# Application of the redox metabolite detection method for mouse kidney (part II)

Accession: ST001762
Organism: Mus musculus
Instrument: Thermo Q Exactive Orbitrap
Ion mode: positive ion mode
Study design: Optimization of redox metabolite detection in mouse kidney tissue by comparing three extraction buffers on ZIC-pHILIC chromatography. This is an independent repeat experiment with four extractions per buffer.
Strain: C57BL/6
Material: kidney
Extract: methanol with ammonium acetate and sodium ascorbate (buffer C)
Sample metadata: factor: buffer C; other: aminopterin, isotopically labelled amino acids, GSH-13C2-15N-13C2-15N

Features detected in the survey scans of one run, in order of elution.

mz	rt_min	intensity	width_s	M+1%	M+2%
428.130	2.79	2.5e5	13	-	-
874.784	2.79	1.9e5	9	-	-
297.109	2.79	1.9e5	18	-	-
393.286	2.79	1.7e5	24	-	-
193.097	2.79	1.3e5	15	-	-
452.373	2.79	1.2e5	15	-	-
84.620	2.79	1.0e5	10	-	-
295.168	2.81	7.9e5	19	-	-
238.063	2.81	3.4e5	29	-	-
517.429	2.81	2.8e5	157	-	-
238.001	2.81	2.7e5	12	-	-
195.084	2.81	2.7e5	15	-	-
217.154	2.81	2.6e5	28	-	-
316.139	2.81	1.9e5	15	-	-
759.636	2.81	1.8e5	18	-	-
361.366	2.81	1.6e5	19	-	-
239.148	2.81	1.5e5	38	-	-
257.076	2.83	6.4e5	16	-	-
412.321	2.83	4.9e5	30	33	-
436.342	2.83	3.4e5	24	-	-
236.222	2.83	2.3e5	27	-	-
402.132	2.83	1.7e5	13	-	-
234.077	2.83	1.2e5	7	-	-
205.086	2.86	4.7e5	19	-	-
333.334	2.86	3.1e5	56	-	-
279.154	2.86	2.7e5	15	-	-
221.196	2.86	1.9e5	15	-	-
534.295	2.86	1.9e5	9	-	-
621.170	2.86	1.9e5	41	-	-
798.540	2.86	1.4e5	7	-	-
171.042	2.86	1.3e5	10	-	-
519.325	2.86	1.3e5	9	-	-
226.089	2.86	1.1e5	18	-	-
250.111	2.88	5.6e5	21	-	-
133.086	2.88	3.2e5	10	-	-
311.115	2.88	1.9e5	21	-	-
707.541	2.88	1.9e5	12	-	-
174.022	2.88	1.8e5	22	-	-
186.149	2.88	1.7e5	50	-	-
245.059	2.88	1.4e5	19	-	-
104.034	2.88	1.3e5	10	-	-
325.143	2.88	1.3e5	24	-	-
177.149	2.88	1.2e5	12	-	-
89.060	2.91	6.2e5	13	-	-
317.215	2.91	5.5e5	21	-	-
164.037	2.91	3.3e5	24	-	-
158.081	2.91	2.8e5	18	-	-
171.138	2.91	2.1e5	197	-	-
253.100	2.91	1.6e5	12	-	-
343.077	2.91	1.6e5	21	-	-
159.149	2.91	1.4e5	12	-	-
318.300	2.91	1.3e5	7	-	-
749.532	2.91	1.2e5	13	-	-
198.113	2.91	1.2e5	12	-	-
227.066	2.93	6.3e5	15	-	-
192.069	2.93	2.6e5	24	-	-
256.073	2.93	2.0e5	19	-	-
235.169	2.93	1.9e5	53	-	-
240.083	2.93	1.7e5	16	-	-
328.011	2.93	1.5e5	24	-	-
903.818	2.93	1.2e5	19	-	-
185.092	2.96	7.3e5	15	-	-
298.096	2.96	5.0e5	16	-	-
236.128	2.96	4.9e5	18	-	-
244.021	2.96	4.0e5	21	-	-
283.092	2.96	3.8e5	10	-	-
105.033	2.96	2.8e5	19	-	-
374.063	2.96	1.9e5	24	-	-
275.160	2.96	1.8e5	19	-	-
247.107	2.96	1.7e5	13	-	-
267.207	2.96	1.5e5	10	-	-
116.071	2.96	1.5e5	18	-	-
327.066	2.96	1.4e5	12	-	-
403.233	2.96	1.4e5	13	-	-
776.557	2.96	1.3e5	12	-	-
144.138	2.96	1.1e5	16	-	-
750.541	2.96	1.1e5	9	-	-
180.065	2.98	1.0e6	19	-	-
204.069	2.98	3.4e5	27	-	-
292.165	2.98	1.3e5	12	-	-
141.091	2.98	9.1e4	9	-	-
436.160	3.01	2.5e5	21	-	-
355.097	3.01	2.2e5	12	-	-
289.055	3.01	1.9e5	10	-	-
238.112	3.03	4.1e5	15	-	-
269.134	3.03	3.7e5	18	-	-
176.055	3.03	3.4e5	15	-	-
271.092	3.03	1.8e5	21	-	-
111.055	3.03	1.2e5	13	-	-
259.201	3.03	1.2e5	13	-	-
188.164	3.03	9.0e4	10	-	-
158.045	3.03	8.5e4	9	-	-
144.102	3.06	2.4e5	22	-	-
338.181	3.06	2.2e5	24	-	-
196.060	3.06	2.2e5	16	-	-
275.106	3.06	2.1e5	21	-	-
335.127	3.06	2.0e5	19	-	-
190.050	3.06	1.8e5	12	-	-
237.123	3.06	1.8e5	19	-	-
433.127	3.06	1.8e5	25	-	-
409.183	3.06	1.4e5	73	-	-
874.786	3.06	1.1e5	9	-	-
137.071	3.06	1.1e5	9	-	-
155.081	3.08	8.4e5	25	-	-
346.077	3.08	4.1e5	21	-	-
273.253	3.08	1.6e5	31	-	-
304.248	3.08	1.6e5	185	-	-
363.140	3.08	1.6e5	15	-	-
185.117	3.08	1.4e5	12	-	-
238.076	3.08	1.3e5	16	-	-
516.426	3.10	6.3e5	164	-	-
360.362	3.10	4.8e5	93	-	-
167.107	3.10	2.8e5	21	-	-
290.069	3.10	2.6e5	12	-	-
328.114	3.10	2.0e5	13	-	-
448.291	3.10	1.2e5	24	-	-
327.112	3.10	1.2e5	13	-	-
877.804	3.10	1.1e5	13	-	-
130.159	3.13	8.8e5	174	-	-
306.064	3.13	7.4e5	15	-	-
381.114	3.13	4.6e5	18	-	-
409.145	3.13	4.2e5	15	-	-
127.050	3.13	3.9e5	15	-	-
233.059	3.13	3.7e5	28	-	-
238.020	3.13	3.4e5	16	-	-
248.185	3.13	2.6e5	13	-	-
142.123	3.13	1.2e5	19	-	-
118.086	3.13	9.9e4	13	-	-
123.049	3.15	7.3e5	18	-	-
123.018	3.15	6.9e5	16	-	-
253.191	3.15	6.3e5	15	-	-
127.112	3.15	6.1e5	22	-	-
366.212	3.15	6.0e5	19	-	-
351.122	3.15	3.0e5	16	-	-
421.335	3.15	2.6e5	182	-	-
245.149	3.15	2.3e5	27	-	-
399.250	3.15	2.2e5	65	-	-
155.107	3.15	1.8e5	49	-	-
278.074	3.15	1.8e5	10	-	-
572.489	3.15	1.7e5	142	-	-
113.107	3.15	1.6e5	38	-	-
193.143	3.15	1.5e5	52	-	-
116.053	3.15	1.3e5	67	-	-
386.069	3.15	1.3e5	12	-	-
343.136	3.15	1.2e5	15	-	-
364.087	3.15	1.2e5	12	-	-
489.398	3.15	1.1e5	34	-	-
230.140	3.15	1.1e5	7	-	-
200.184	3.15	9.6e4	16	-	-
109.101	3.15	8.5e4	13	-	-
170.117	3.18	6.9e5	16	-	-
79.041	3.18	6.1e5	13	-	-
233.186	3.18	3.8e5	19	-	-
407.269	3.18	3.4e5	133	-	-
304.212	3.18	2.9e5	18	-	-
136.021	3.18	2.5e5	50	-	-
304.300	3.18	1.8e5	62	-	-
97.991	3.18	1.7e5	22	-	-
139.112	3.18	1.5e5	90	-	-
214.180	3.18	1.3e5	136	-	-
213.160	3.18	1.3e5	12	-	-
203.139	3.20	5.8e5	22	-	-
178.123	3.20	2.6e5	87	-	-
279.101	3.20	2.4e5	58	-	-
199.169	3.20	1.9e5	182	-	-
447.347	3.20	1.8e5	149	-	-
455.178	3.20	1.6e5	15	-	-
271.111	3.20	1.5e5	19	-	-
128.107	3.20	1.4e5	132	-	-
86.060	3.20	1.1e5	18	-	-
139.123	3.20	1.0e5	15	-	-
200.055	3.23	5.6e5	16	-	-
136.039	3.23	4.7e5	13	-	-
228.196	3.23	4.2e5	167	-	-
244.154	3.23	4.1e5	18	-	-
154.050	3.23	3.5e5	15	-	-
228.030	3.23	2.6e5	12	-	-
229.064	3.23	1.9e5	10	-	-
228.087	3.23	1.5e5	18	-	-
188.038	3.25	7.4e5	16	-	-
262.165	3.25	3.2e5	21	-	-
80.049	3.25	3.1e5	15	-	-
219.174	3.25	2.8e5	186	-	-
188.128	3.25	2.6e5	19	-	-
167.093	3.25	2.5e5	15	-	-
131.016	3.25	2.1e5	13	-	-
307.222	3.25	1.8e5	16	-	-
254.113	3.25	1.7e5	13	-	-
252.090	3.25	1.4e5	15	-	-
367.135	3.25	1.4e5	10	-	-
815.696	3.25	1.1e5	65	-	-
175.048	3.25	1.0e5	7	-	-
260.149	3.25	8.4e4	39	-	-
170.092	3.28	5.9e5	15	-	-
130.086	3.28	4.7e5	16	-	-
240.106	3.28	3.8e5	19	-	-
123.066	3.28	3.7e5	13	-	-
120.066	3.28	2.8e5	16	-	-
130.050	3.28	2.0e5	27	-	-
428.189	3.28	1.8e5	18	-	-
252.109	3.28	1.3e5	12	-	-
284.081	3.28	1.2e5	18	-	-
266.102	3.28	1.2e5	10	-	-
416.373	3.28	1.1e5	19	-	-
146.081	3.30	6.9e5	16	-	-
391.284	3.30	4.4e5	191	-	-
302.196	3.30	4.1e5	19	-	-
107.070	3.30	3.0e5	12	-	-
124.097	3.30	2.5e5	13	-	-
178.053	3.30	2.5e5	16	-	-
904.831	3.30	1.8e5	111	-	-
745.593	3.30	1.4e5	40	-	-
247.167	3.30	1.2e5	24	-	-
226.143	3.33	9.8e5	22	-	-
420.042	3.33	1.8e5	16	-	-
186.112	3.33	1.8e5	16	-	-
250.012	3.33	1.0e5	25	-	-
222.043	3.35	5.0e5	15	-	-
161.092	3.35	4.8e5	18	-	-
251.090	3.35	4.2e5	16	-	-
261.054	3.35	3.2e5	43	-	-
130.065	3.35	2.2e5	18	-	-
268.201	3.35	2.2e5	19	-	-
220.137	3.35	2.0e5	12	-	-
281.149	3.35	1.8e5	36	-	-
326.207	3.35	1.7e5	33	-	-
141.066	3.35	1.3e5	16	-	-
355.117	3.35	1.3e5	34	-	-
300.289	3.35	1.0e5	22	-	-
928.831	3.35	9.1e4	18	-	-
313.103	3.38	2.8e5	18	-	-
160.043	3.38	2.5e5	21	-	-
192.087	3.38	2.5e5	16	-	-
289.103	3.38	1.4e5	50	-	-
767.576	3.38	9.9e4	24	-	-
177.106	3.38	8.6e4	15	-	-
369.351	3.38	7.6e4	12	-	-
278.150	3.40	9.7e5	16	13	-
136.062	3.40	6.8e5	18	-	-
354.067	3.40	1.7e5	16	-	-
227.147	3.40	1.3e5	13	-	-
243.037	3.40	1.3e5	18	-	-
264.073	3.40	1.2e5	16	-	-
521.343	3.40	1.2e5	42	-	-
269.149	3.40	8.8e4	9	-	-
524.234	3.40	8.4e4	12	-	-
249.090	3.40	8.4e4	16	-	-
221.122	3.40	8.3e4	19	-	-
169.122	3.40	7.3e4	31	-	-
192.168	3.40	7.2e4	10	-	-
188.092	3.43	5.3e5	18	-	-
233.149	3.43	3.5e5	34	-	-
166.097	3.43	3.2e5	22	-	-
451.265	3.43	1.8e5	24	-	-
154.086	3.43	1.2e5	18	-	-
285.051	3.43	1.2e5	19	-	-
763.599	3.43	1.0e5	25	-	-
546.354	3.43	9.3e4	24	-	-
187.071	3.45	5.8e5	21	-	-
144.065	3.45	3.5e5	24	-	-
263.102	3.45	2.8e5	18	-	-
414.114	3.45	2.2e5	18	-	-
204.123	3.45	1.5e5	21	-	-
191.121	3.45	1.2e5	21	-	-
251.000	3.45	1.0e5	104	-	-
151.012	3.45	8.8e4	21	-	-
245.059	3.45	7.9e4	15	-	-
120.044	3.45	7.7e4	13	-	-
192.138	3.45	7.3e4	9	-	-
205.082	3.47	5.9e5	22	-	-
116.071	3.47	1.9e5	22	-	-
900.800	3.47	1.1e5	88	-	-
448.291	3.47	1.1e5	85	-	-
301.150	3.47	8.2e4	7	-	-
141.091	3.47	7.3e4	6	-	-
266.138	3.50	2.2e5	18	-	-
268.118	3.50	1.4e5	15	-	-
325.143	3.50	1.3e5	146	-	-
157.097	3.50	7.3e4	10	-	-
128.953	3.52	1.6e5	46	-	-
463.147	3.52	9.1e4	136	-	-
822.753	3.52	8.2e4	37	-	-
116.107	3.52	7.6e4	16	-	-
288.119	3.55	8.6e5	18	15	-
139.050	3.55	4.9e5	19	-	-
146.027	3.55	4.3e5	19	-	-
121.040	3.55	3.5e5	18	-	-
147.076	3.55	1.0e5	13	-	-
319.139	3.57	3.8e5	25	-	-
418.128	3.57	2.2e5	24	-	-
253.118	3.57	1.5e5	34	-	-
288.180	3.57	1.4e5	21	-	-
359.131	3.57	1.1e5	24	-	-
144.927	3.57	9.9e4	27	-	-
416.111	3.57	7.9e4	10	-	-
150.058	3.60	8.7e5	16	-	-
234.133	3.60	3.0e5	53	-	-
151.061	3.60	3.0e5	31	-	-
240.106	3.60	1.7e5	9	-	-
132.048	3.60	1.3e5	18	-	-
877.804	3.60	1.2e5	93	-	-
140.082	3.60	1.1e5	22	-	-
204.032	3.62	1.0e6	19	10	-
232.081	3.62	1.6e5	28	-	-
195.076	3.62	1.6e5	46	-	-
242.113	3.62	1.5e5	22	-	-
382.207	3.62	1.5e5	36	-	-
414.141	3.62	1.1e5	25	-	-
351.122	3.62	9.3e4	19	-	-
322.295	3.62	7.8e4	13	-	-
576.411	3.62	7.4e4	10	-	-
207.074	3.65	6.3e5	16	12	-
286.103	3.65	3.5e5	19	-	-
101.071	3.65	3.0e5	24	-	-
266.125	3.65	2.0e5	27	-	-
143.107	3.65	1.5e5	92	-	-
201.087	3.65	8.3e4	15	-	-
100.039	3.65	7.6e4	12	-	-
573.492	3.65	7.3e4	16	-	-
160.133	3.67	4.7e5	19	-	-
231.134	3.67	4.0e5	21	-	-
254.186	3.67	1.0e5	18	-	-
231.080	3.67	8.5e4	39	-	-
153.091	3.67	7.3e4	15	-	-
169.061	3.70	5.9e5	25	-	-
306.111	3.70	5.2e5	22	22	-
413.138	3.70	4.8e5	25	-	-
287.103	3.70	3.1e5	28	-	-
154.061	3.70	2.7e5	16	-	-
241.064	3.70	2.2e5	22	-	-
464.374	3.70	2.0e5	121	32	-
399.127	3.70	1.6e5	24	-	-
848.770	3.70	1.2e5	71	-	-
930.847	3.70	1.2e5	88	81	-
812.544	3.70	1.2e5	16	-	-
247.074	3.70	1.0e5	25	-	-
252.122	3.70	9.7e4	25	-	-
243.109	3.70	8.9e4	7	-	-
374.229	3.70	8.1e4	19	-	-
332.207	3.70	8.0e4	24	-	-
166.107	3.70	7.8e4	16	-	-
328.094	3.70	7.4e4	19	-	-
224.059	3.70	7.4e4	10	-	-
174.076	3.72	5.3e5	19	-	-
339.264	3.72	3.2e5	158	-	-
222.079	3.72	2.8e5	22	-	-
351.169	3.72	2.6e5	24	-	-
121.051	3.72	2.1e5	16	-	-
149.071	3.72	1.6e5	27	-	-
179.048	3.72	1.1e5	24	-	-
297.108	3.72	1.1e5	21	-	-
208.064	3.72	1.0e5	21	-	-
206.085	3.72	8.9e4	13	-	-
267.117	3.72	8.9e4	24	-	-
208.191	3.72	8.7e4	43	-	-
177.148	3.72	8.3e4	22	-	-
183.078	3.72	8.0e4	19	-	-
162.022	3.75	1.3e5	39	-	-
285.093	3.75	1.2e5	21	-	-
307.059	3.77	8.3e5	21	12	-
142.086	3.77	6.0e5	16	-	-
269.160	3.77	2.5e5	33	-	-
303.077	3.77	1.7e5	25	-	-
404.167	3.77	1.5e5	16	-	-
319.197	3.77	1.4e5	21	-	-
240.035	3.77	1.3e5	30	-	-
280.129	3.77	8.9e4	36	-	-
359.108	3.80	5.2e5	18	15	-
213.087	3.80	3.5e5	36	-	-
221.096	3.80	1.4e5	33	-	-
336.074	3.82	1.1e6	21	15	-
297.144	3.82	6.2e5	30	15	-
381.132	3.82	5.4e5	19	19	-
127.087	3.82	5.3e5	18	-	-
730.167	3.82	2.4e5	42	-	-
155.081	3.82	2.3e5	24	-	-
215.066	3.82	2.0e5	25	-	-
267.137	3.82	1.6e5	19	-	-
85.028	3.82	1.4e5	21	-	-
374.063	3.82	1.4e5	121	-	-
174.112	3.82	1.1e5	24	-	-
381.090	3.82	1.0e5	15	-	-
817.592	3.82	9.4e4	18	-	-
310.165	3.82	9.0e4	12	-	-
196.060	3.82	8.9e4	12	-	-
257.091	3.82	8.2e4	12	-	-
144.102	3.82	7.4e4	18	-	-
192.138	3.82	7.0e4	9	-	-
240.101	3.85	6.4e5	18	19	-
134.060	3.85	3.0e5	18	-	-
113.023	3.85	2.8e5	18	-	-
358.056	3.85	2.7e5	22	-	-
283.103	3.85	2.6e5	18	-	-
168.065	3.85	2.4e5	16	-	-
274.139	3.85	2.0e5	21	-	-
903.820	3.85	1.2e5	88	-	-
241.093	3.85	1.2e5	18	-	-
297.058	3.85	1.2e5	99	-	-
374.031	3.85	8.1e4	15	-	-
544.457	3.87	4.6e5	154	41	-
